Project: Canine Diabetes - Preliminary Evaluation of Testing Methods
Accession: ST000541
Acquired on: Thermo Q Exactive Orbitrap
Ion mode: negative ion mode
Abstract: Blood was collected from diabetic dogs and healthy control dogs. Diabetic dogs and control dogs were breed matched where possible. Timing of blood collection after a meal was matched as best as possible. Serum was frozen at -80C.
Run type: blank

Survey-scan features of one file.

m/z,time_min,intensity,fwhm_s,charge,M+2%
112.052,15.70,4.7e4,6,-,-
191.094,15.70,4.2e4,3,-,-
193.073,15.70,3.2e4,3,-,-
188.094,15.70,2.4e4,3,-,-
98.906,15.70,2.0e4,2,-,-
203.057,15.70,2.0e4,2,-,-
112.040,15.70,1.9e4,7,-,-
84.020,15.71,3.0e4,2,-,-
110.025,15.71,2.8e4,2,-,-
120.044,15.71,2.7e4,3,-,-
176.046,15.71,2.4e4,3,-,-
112.015,15.71,2.1e4,3,-,-
225.796,15.71,2.1e4,18,-,-
172.051,15.71,2.0e4,3,-,-
93.009,15.71,9.4e4,4,-,-
112.999,15.71,6.3e4,8,-,-
155.046,15.71,2.9e4,4,-,-
173.058,15.71,2.7e4,3,-,-
84.022,15.72,2.3e4,2,-,-
90.981,15.72,3.1e4,6,-,-
137.897,15.73,1.9e4,5,-,-
191.951,15.73,1.9e4,2,-,-
123.031,15.74,3.1e4,6,-,-
134.047,15.74,2.6e4,2,-,-
168.041,15.74,2.5e4,1,-,-
232.084,15.74,2.1e4,6,-,-
116.895,15.74,1.2e5,22,-,-
264.859,15.74,2.7e4,2,-,-
220.084,15.74,2.0e4,2,-,-
258.916,15.75,2.1e4,3,-,-
163.931,15.75,2.0e4,14,-,-
181.073,15.75,1.9e4,9,-,-
151.051,15.75,1.9e4,1,-,-
218.068,15.75,1.9e4,2,-,-
170.944,15.76,2.3e4,6,-,-
284.841,15.76,2.0e4,3,-,-
135.020,15.76,2.8e4,2,-,-
158.055,15.77,3.6e4,2,-,-
223.074,15.77,3.5e4,1,-,-
187.082,15.77,2.1e4,3,-,-
923.582,15.77,2.0e4,2,-,-
162.042,15.77,1.9e4,2,-,-
362.875,15.78,2.6e4,6,-,-
258.845,15.78,2.2e4,6,-,-
215.069,15.78,2.1e4,7,-,-
199.062,15.78,2.0e4,1,-,-
218.105,15.78,1.9e4,1,-,-
375.132,15.79,3.0e4,1,-,-
94.041,15.79,3.8e4,4,-,-
166.836,15.79,2.0e4,2,-,-
214.859,15.79,8.3e4,151,-,-
167.837,15.79,8.2e4,125,-,-
171.831,15.79,5.5e4,107,-,-
128.959,15.79,2.0e4,1,-,-
165.906,15.80,3.4e4,1,-,-
178.842,15.80,3.0e4,6,-,-
106.070,15.80,2.0e4,4,-,-
215.857,15.80,2.0e4,2,-,-
84.990,15.80,2.0e4,2,-,-
206.932,15.81,2.1e4,4,-,-
151.013,15.81,2.8e4,1,-,-
122.055,15.81,2.0e4,2,-,-
167.036,15.81,4.1e4,4,-,-
168.078,15.81,3.5e4,2,-,-
237.089,15.81,3.0e4,2,-,-
162.078,15.81,3.0e4,3,-,-
117.046,15.81,3.0e4,8,-,-
189.042,15.81,2.8e4,3,-,-
209.058,15.81,2.3e4,1,-,-
241.084,15.81,2.2e4,1,-,-
137.892,15.82,1.0e5,60,-,-
112.999,15.82,5.4e4,10,-,-
84.022,15.82,2.0e4,3,-,-
157.863,15.83,2.1e4,2,-,-
191.094,15.84,4.2e4,7,-,-
84.020,15.84,3.4e4,3,-,-
162.031,15.84,2.7e4,2,-,-
157.061,15.84,2.4e4,3,-,-
116.796,15.84,2.2e4,2,-,-
203.057,15.84,1.9e4,2,-,-
824.544,15.85,8.4e4,52,-,-
816.526,15.85,2.0e4,2,-,-
124.015,15.85,2.1e4,5,-,-
141.021,15.86,1.3e5,3,-,-
146.036,15.86,1.0e5,1,-,-
216.089,15.86,7.6e4,3,-,-
118.005,15.86,6.9e4,4,-,-
144.044,15.86,6.7e4,2,-,-
211.074,15.86,6.5e4,3,-,-
130.028,15.86,6.3e4,1,-,-
128.025,15.86,6.0e4,1,-,-
115.030,15.86,5.9e4,1,-,-
178.062,15.86,5.9e4,2,-,-
237.089,15.86,5.7e4,1,-,-
119.049,15.86,5.6e4,10,-,-
158.055,15.86,4.6e4,1,-,-
164.066,15.86,4.6e4,10,-,-
174.067,15.86,4.2e4,6,-,-
114.010,15.86,4.1e4,1,-,-
142.016,15.86,3.7e4,2,-,-
